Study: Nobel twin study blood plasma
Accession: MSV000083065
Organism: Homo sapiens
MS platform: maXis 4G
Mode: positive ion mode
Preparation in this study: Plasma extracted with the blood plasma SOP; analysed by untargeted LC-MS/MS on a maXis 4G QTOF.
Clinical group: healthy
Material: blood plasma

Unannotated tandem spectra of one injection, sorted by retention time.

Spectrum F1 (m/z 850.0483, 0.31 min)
809.0029:22|808.0055:100|807.9203:5|806.4084:3|676.9780:6|675.9839:12|655.9706:8|583.9885:3|563.9708:3|543.9750:4|501.9538:3|490.6573:3|449.9633:3|431.9370:4|420.7482:3|360.9296:4|359.9462:4|319.9336:6|318.9029:3|315.9515:3|299.9316:3|276.9615:3|259.9119:3|257.9547:3|248.9164:5|247.9343:4|246.9209:4|245.9378:7|243.9459:6|236.9580:4|203.0545:11|198.8631:4|198.8342:3|173.0304:3|165.9429:3|114.8952:3

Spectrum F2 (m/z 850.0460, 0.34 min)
850.0508:21|809.9942:3|809.0100:15|808.0034:100|731.7402:4|695.9703:4|675.9760:8|655.9962:4|655.9465:3|620.7632:3|584.9528:3|543.9593:4|507.1771:3|469.9651:4|426.8673:3|417.1698:3|411.9418:4|359.9457:3|348.9800:5|337.9407:4|321.9322:4|317.9496:3|299.9257:5|248.9168:3|247.9330:4|246.9201:6|245.9386:4|236.9592:5|234.9644:4|227.9251:8|226.9185:3|225.9262:3|187.0019:3|186.0112:3|184.9802:3|162.0504:5

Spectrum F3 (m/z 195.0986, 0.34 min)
195.0969:100|181.9546:12|171.0124:7|170.9917:9|166.9893:11|150.9927:5|138.9616:11|138.9066:9|136.1147:11|136.0801:10|135.0409:9|135.0036:13|133.9320:16|132.0088:11|131.0829:7|125.0607:9|118.0850:32|95.0845:15|94.9642:10|86.0546:9|84.9580:8|80.9466:8

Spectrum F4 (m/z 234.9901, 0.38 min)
234.9917:11|211.0140:16|210.9748:27|209.0304:33|206.9971:34|205.9863:24|200.0548:12|197.9824:15|194.0064:12|193.0018:59|192.9693:13|183.0234:14|181.9836:10|179.9665:12|177.9918:21|174.9890:25|171.0009:11|170.9760:12|165.0060:11|164.9759:10|164.9302:11|163.0279:15|160.9875:45|151.9799:16|146.9968:13|145.9936:11|145.1268:11|134.9759:42|134.9567:11|133.9650:16|132.9946:10|128.9835:25|116.9630:100|100.9890:16|92.9508:11|82.0745:11

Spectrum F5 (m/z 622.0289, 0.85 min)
622.0316:100|558.0219:3|542.0186:2|541.0041:3|540.0029:19|477.9914:3|475.9979:3|455.9927:2|429.9875:2|413.9857:3|349.9712:2|331.9539:5|311.9462:3|309.9532:3|292.9239:4|290.9343:2|289.9407:2|288.9336:3|287.9495:4|277.0874:2|269.9984:2|269.9368:6|267.9415:3|265.9453:2|250.9272:3|245.9341:3|244.9207:2|243.9407:4|229.9209:3|227.9238:5|225.9621:2|216.9389:2|208.9536:2|206.9794:2|167.9358:2|164.9586:3

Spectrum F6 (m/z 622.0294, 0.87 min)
622.0297:100|616.4927:2|558.0145:4|541.0136:3|540.0048:14|477.9755:2|413.9837:2|393.9681:3|374.9808:2|350.9033:2|349.9547:3|336.9520:5|332.9565:3|311.9464:3|309.9522:2|291.9406:2|290.9279:3|289.9447:7|270.9798:2|269.9416:2|268.9234:2|267.9395:3|267.0009:2|265.9416:2|250.9106:2|246.9178:6|245.9370:3|244.9266:2|243.9409:4|229.9157:2|228.9088:4|227.9295:3|225.9356:4|212.9145:3|205.9541:2|123.9935:2

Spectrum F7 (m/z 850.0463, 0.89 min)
810.0131:5|809.9725:4|809.0014:22|808.0022:100|807.8663:5|770.6595:4|696.0215:4|675.9693:7|583.9716:5|574.9026:6|557.7860:4|548.8117:4|523.9587:4|511.9572:4|473.7531:4|451.9551:12|433.9534:4|431.9515:5|354.8581:6|353.9490:5|344.9356:5|337.9435:5|324.9299:4|319.9346:7|317.9356:4|299.9306:12|295.9399:6|287.9988:4|249.8996:7|234.9565:4|229.9495:4|228.9119:6|227.9240:12|206.9930:4|166.0292:4|164.9555:4

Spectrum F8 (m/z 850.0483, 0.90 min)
850.0542:14|809.0311:5|807.9995:100|796.1548:4|711.6919:5|675.9836:5|636.8459:6|609.5336:5|583.9761:5|575.2105:4|543.9544:7|540.8873:4|482.8704:5|471.9532:5|435.4973:4|366.7632:6|359.9407:4|329.9766:4|319.9353:7|317.9303:5|304.9313:4|301.7248:5|299.9194:6|276.0261:5|256.9690:6|248.9158:11|247.9286:6|246.9288:9|244.9826:5|232.9159:5|230.9305:7|227.9198:6|225.9311:6|175.9926:5|164.9578:4|125.0327:4

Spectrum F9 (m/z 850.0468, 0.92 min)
850.0468:25|809.2238:5|809.0264:6|807.9974:100|807.8842:5|807.8326:5|700.7148:5|695.9890:7|693.9918:6|693.6292:6|693.5878:5|676.9798:7|676.0022:10|655.9801:10|520.8114:6|495.0127:5|486.9043:5|473.2105:5|453.9486:6|416.1231:9|367.1328:5|344.9393:5|339.9456:7|324.9349:7|319.9307:5|304.9097:6|292.9159:7|276.8422:6|248.9147:5|247.9308:11|235.9717:6|228.9069:6|226.9086:5|196.9310:5|166.0302:7|125.0309:5

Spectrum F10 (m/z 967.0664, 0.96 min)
964.9741:4|923.0184:22|922.0073:100|906.0175:4|848.4178:5|809.5203:4|790.9730:4|770.1551:4|755.3925:6|721.7539:4|693.9531:4|678.9558:3|677.9799:11|677.9248:4|586.8712:4|545.9407:4|544.9624:5|462.9484:6|450.4460:5|435.8706:5|433.9364:8|421.1147:3|404.8724:3|362.9194:5|339.9347:5|331.9456:5|321.9326:4|320.9323:5|319.9372:4|306.9457:5|271.9983:6|251.0664:4|247.9252:8|245.9468:6|229.9200:10|111.9727:4

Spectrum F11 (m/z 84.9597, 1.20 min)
84.9597:100|84.0817:15

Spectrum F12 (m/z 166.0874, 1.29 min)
166.0861:55|162.0041:8|154.9665:8|149.0142:10|148.9751:9|148.0780:7|147.0580:5|136.9527:18|121.0645:9|120.0804:100|118.9432:18|102.9669:9|90.9467:18|84.9606:77

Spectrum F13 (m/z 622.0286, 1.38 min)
622.0281:100|559.0320:2|558.0125:3|540.0079:20|533.3370:3|477.9917:12|475.9942:3|455.9865:3|413.9718:2|393.9722:10|373.9666:5|351.9540:2|331.9533:11|329.9622:2|309.9583:5|290.9373:4|289.9438:5|274.9311:4|268.9885:4|265.9467:4|251.9316:3|249.9262:3|248.9174:4|245.9350:4|243.9383:4|229.9574:2|229.9243:8|227.9214:5|227.8885:3|225.9329:3|212.9144:7|186.9650:5|185.9523:3|176.9530:2|151.9472:2|125.9916:3

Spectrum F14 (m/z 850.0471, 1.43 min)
850.0480:12|809.0140:26|807.9996:100|798.8328:4|693.9921:8|675.9778:10|655.7454:7|619.2341:5|575.0981:5|568.8704:4|563.9602:6|544.4976:11|543.9509:7|514.9294:6|460.9509:5|432.9521:8|432.9409:7|431.9398:5|401.9427:6|390.9411:4|357.9393:4|319.9305:5|315.9429:8|306.9028:7|297.9272:6|270.8505:5|250.9178:5|246.9164:4|245.9315:5|232.9214:4|227.9380:6|225.9338:9|220.9665:5|211.8990:6|185.9467:8|182.9675:4

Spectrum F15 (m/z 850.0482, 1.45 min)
810.9606:6|809.0035:16|808.2388:5|807.9992:100|780.9987:3|749.7814:3|675.9722:9|657.3996:4|616.8218:4|583.9706:4|543.9590:5|472.9577:5|359.9432:4|357.9486:4|349.9878:5|348.9769:4|336.0877:4|328.9987:6|319.9417:7|304.9288:5|303.9347:8|286.0078:6|256.9614:6|255.9819:4|247.0008:5|245.9382:8|234.9726:4|232.9243:7|230.9195:4|228.9107:4|225.9373:5|190.0829:4|184.9628:5|178.0053:5|175.9891:12|149.9462:5

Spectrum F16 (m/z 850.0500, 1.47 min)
850.0502:14|810.0077:8|809.0043:30|808.0008:100|807.8394:6|732.7303:5|707.6583:6|675.9827:10|675.9674:9|660.8696:6|604.3546:6|596.3764:7|583.9926:9|546.8815:6|544.9816:9|527.9797:6|510.9007:5|446.9404:5|431.9455:5|393.0761:9|371.9290:6|359.9451:6|348.9778:5|339.9353:5|259.9654:7|250.1875:5|247.9281:7|246.9239:6|243.9384:8|227.9248:6|220.9868:5|185.9472:5|173.9897:7|167.9420:7|165.9400:5|164.9590:8

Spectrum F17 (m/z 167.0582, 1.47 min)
162.0042:9|153.0676:16|149.0107:12|148.9749:19|148.0404:13|148.0068:16|143.9954:12|139.9813:27|135.0216:13|130.9658:14|126.9887:23|126.0235:18|125.9854:33|124.0901:12|123.0826:11|120.0853:17|102.9698:16|92.9467:11|87.9572:11|84.9599:100|84.9352:9

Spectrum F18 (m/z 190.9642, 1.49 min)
186.9583:11|181.0413:43|176.0374:5|175.0776:9|174.9969:6|173.0128:8|172.9527:12|167.0580:6|167.0158:12|166.9923:5|164.9908:20|163.0266:7|162.9677:18|149.9649:9|148.8863:4|146.9971:14|146.9459:8|143.9994:22|143.9639:11|143.8492:10|134.9779:8|130.9662:11|125.9908:10|112.9551:4|107.9584:8|103.9746:8|100.9884:8|99.9685:8|88.9553:8|86.9651:4|84.9596:100

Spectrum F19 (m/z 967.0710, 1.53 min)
923.0121:26|922.0089:100|921.8994:5|867.8212:4|813.7254:5|805.0071:5|800.7941:7|798.6230:7|795.2352:5|790.9589:8|788.2663:5|694.6518:5|677.9768:5|634.8126:7|634.7301:6|533.9358:5|492.8928:5|460.9983:5|453.9449:5|451.9648:5|442.8838:5|437.3460:9|411.9290:9|391.9329:5|364.8449:7|336.3240:7|322.9251:4|321.2490:6|320.9225:6|310.8235:6|257.9224:5|247.9336:16|238.9534:5|236.9617:6|117.9754:8|83.0232:9

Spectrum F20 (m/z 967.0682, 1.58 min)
952.0295:7|927.5447:3|923.0374:7|922.9929:3|922.0062:100|921.8448:5|921.7988:5|843.7151:9|791.0037:5|790.0090:5|678.9392:6|677.9853:13|651.7059:7|620.8535:3|567.9445:3|565.9675:7|545.9506:8|483.9444:7|453.9371:10|438.6844:5|437.7888:3|428.0080:11|380.6513:5|301.9188:5|250.9178:10|247.9307:7|229.9228:6|125.0298:5|115.0337:5

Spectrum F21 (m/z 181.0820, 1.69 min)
177.9803:15|163.0651:5|161.0013:5|159.9682:100|157.9772:15|149.0697:7|141.9585:56|141.0545:4|140.0069:3|139.9630:16|131.9756:9|125.9661:3|120.9566:6|115.9454:5|113.9631:39|112.9540:15|111.9718:7|105.0943:3|100.9459:3|97.9708:23|97.9340:6|97.0973:7|95.0820:4|90.9446:4

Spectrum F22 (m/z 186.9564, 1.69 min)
181.9553:33|181.0453:9|165.0666:12|163.9634:16|163.9393:9|163.1147:11|163.0277:9|163.0046:16|162.9661:7|162.0080:11|160.9670:16|146.9636:10|145.9538:9|145.0701:16|145.0143:16|144.9596:10|143.9968:37|141.9595:6|135.9376:12|128.9473:15|127.9545:9|119.9756:10|117.9346:10|114.9638:3|113.9541:9|109.0680:7|105.9335:12|102.9691:11|97.9658:10|84.9599:100

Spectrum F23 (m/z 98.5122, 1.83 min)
96.0100:44|88.0236:11|87.0035:100

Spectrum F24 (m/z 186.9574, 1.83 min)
181.9483:12|169.0175:9|163.0289:8|162.0048:7|159.9648:7|151.0098:6|146.0400:6|145.9575:4|145.0160:16|141.9584:19|128.9909:9|125.9868:12|120.9651:7|118.9596:5|118.9434:7|117.9611:8|116.9497:6|116.0077:11|111.0424:7|109.0648:9|84.9602:100

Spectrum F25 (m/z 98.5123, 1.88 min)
96.0092:100|94.0276:12|87.0051:38|85.0239:26|84.9575:11|82.9964:9|78.9969:13

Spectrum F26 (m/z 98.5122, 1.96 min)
96.0084:44|95.0115:10|87.0040:100|85.8680:10

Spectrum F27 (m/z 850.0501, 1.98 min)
850.0617:11|843.5564:5|815.2020:5|809.0003:13|808.0001:100|753.9149:6|726.4108:7|713.8523:5|675.9747:13|607.6071:5|601.7794:5|585.9482:6|563.9777:14|544.9719:5|526.8326:5|436.9528:8|422.8817:8|402.4326:9|380.0317:8|355.9683:7|318.0993:9|302.0322:4|295.9392:7|274.9300:5|271.9322:5|265.0184:7|250.9103:5|245.9317:10|228.9066:6|218.9173:6|189.9485:5|176.9719:6|164.9615:7|155.0028:7|149.9462:5|83.0224:5

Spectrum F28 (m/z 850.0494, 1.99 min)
850.0506:8|810.0054:9|808.9999:11|807.9989:100|732.3804:8|688.2161:6|675.9820:9|664.2913:8|583.9865:5|553.0154:5|545.9690:6|543.9428:6|527.2062:6|514.4057:8|451.9500:11|451.4927:6|445.8723:5|431.9435:8|428.8764:6|427.9550:6|411.9228:5|368.8529:5|338.9397:6|327.9848:8|327.8727:5|319.9138:8|283.0129:5|277.9857:5|267.0027:5|256.9672:5|245.0120:5|243.9436:5|228.9047:5|227.9253:7|215.0743:4|136.0734:7

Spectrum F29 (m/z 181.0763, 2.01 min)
181.0743:100|177.9794:3|176.0430:3|175.9850:3|165.0116:3|159.9704:27|159.9387:4|158.9924:3|157.9730:5|154.9641:2|152.9575:3|148.9812:2|141.9586:30|140.9467:4|139.9624:8|139.8501:2|138.0651:15|135.0255:3|134.9406:2|132.9447:3|131.9739:5|130.9649:4|128.9690:3|127.9356:2|123.0396:5|117.9422:3|115.9817:3|113.9638:14|111.9683:3|108.9468:2|106.9606:2|97.9702:7|95.9745:3|94.0405:3|90.9475:3|83.9524:3

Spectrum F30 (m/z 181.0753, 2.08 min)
181.0748:45|177.9851:6|159.9710:100|148.9738:14|141.9594:43|140.0317:10|138.0639:19|136.9550:14|131.0014:7|127.0455:13|123.0396:16|119.0813:10|116.9636:8|113.9644:18|113.0351:10|101.9634:9|100.9500:3|97.9693:33|95.9740:6|90.9471:8

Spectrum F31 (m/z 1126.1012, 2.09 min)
1033.8646:3|1001.8000:3|968.1414:3|944.0002:8|923.9848:3|923.0253:7|922.9067:4|922.0052:49|845.3469:3|789.9978:8|761.9821:4|726.8397:3|683.7603:3|594.1339:3|580.8934:5|564.7515:3|555.9938:3|543.3951:4|491.0836:5|450.8093:4|295.1553:4|257.9822:3|211.9604:4|210.9543:3|209.0774:6|206.0990:15|205.0959:100|189.0731:10|188.0698:58|170.0631:4|168.9428:5|147.0639:3|146.0590:6|145.0870:3|144.0807:3|95.0645:3

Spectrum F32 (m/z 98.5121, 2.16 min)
97.0083:16|96.1155:18|96.0094:100|95.0101:18|90.0026:5|87.0286:20|87.0059:83|78.0008:15

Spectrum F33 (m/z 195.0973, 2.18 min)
195.0949:40|191.0513:5|152.9426:10|139.0694:9|136.0454:19|135.0442:100|131.9763:7|123.0418:14|113.9630:11|95.0822:11|84.9649:11

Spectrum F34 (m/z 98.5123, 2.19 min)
97.0105:9|96.0104:44|87.1118:9|87.0049:100|86.9612:10|82.0633:10|80.9934:10|78.0018:18

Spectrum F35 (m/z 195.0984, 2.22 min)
171.0290:100|170.9885:67|170.9404:59|159.9731:38|157.0092:47|155.0260:55|139.0155:57|135.0432:52|134.9383:60|131.9752:78|114.9408:43|107.0511:45

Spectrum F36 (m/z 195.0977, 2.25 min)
195.0999:100|188.9717:10|176.9003:10|172.9802:10|169.2043:6|167.0304:17|155.8974:5|153.0156:15|152.9534:14|135.1134:14|135.0418:55|133.0676:20|133.0043:13|131.9427:17|116.0030:11|82.9422:10

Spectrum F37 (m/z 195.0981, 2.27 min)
195.0996:100|184.9314:12|179.0237:28|172.9823:36|171.9215:25|169.0062:26|167.0107:33|154.9371:32|152.9685:15|152.9314:18|150.9166:23|138.0652:17|135.0419:100|134.9916:19|113.9384:20|112.9614:20|109.0658:38

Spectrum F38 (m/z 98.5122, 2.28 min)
97.0060:10|96.0104:44|88.0237:8|88.0014:8|87.0033:100|86.0093:9|85.0218:9|82.9958:17|80.9732:6

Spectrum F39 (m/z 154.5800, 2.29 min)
153.0151:29|150.9667:35|146.0768:100|142.0308:14|137.0964:49|136.9285:35|131.9749:37|130.9991:17|125.9875:32|116.0513:48|113.9637:30|109.0979:36|108.9879:25|106.0353:26|84.9561:37

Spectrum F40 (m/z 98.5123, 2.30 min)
96.0348:8|96.0099:54|90.9497:5|88.0205:3|87.0040:100|86.0065:13|79.0174:10|78.9870:6|77.9964:8
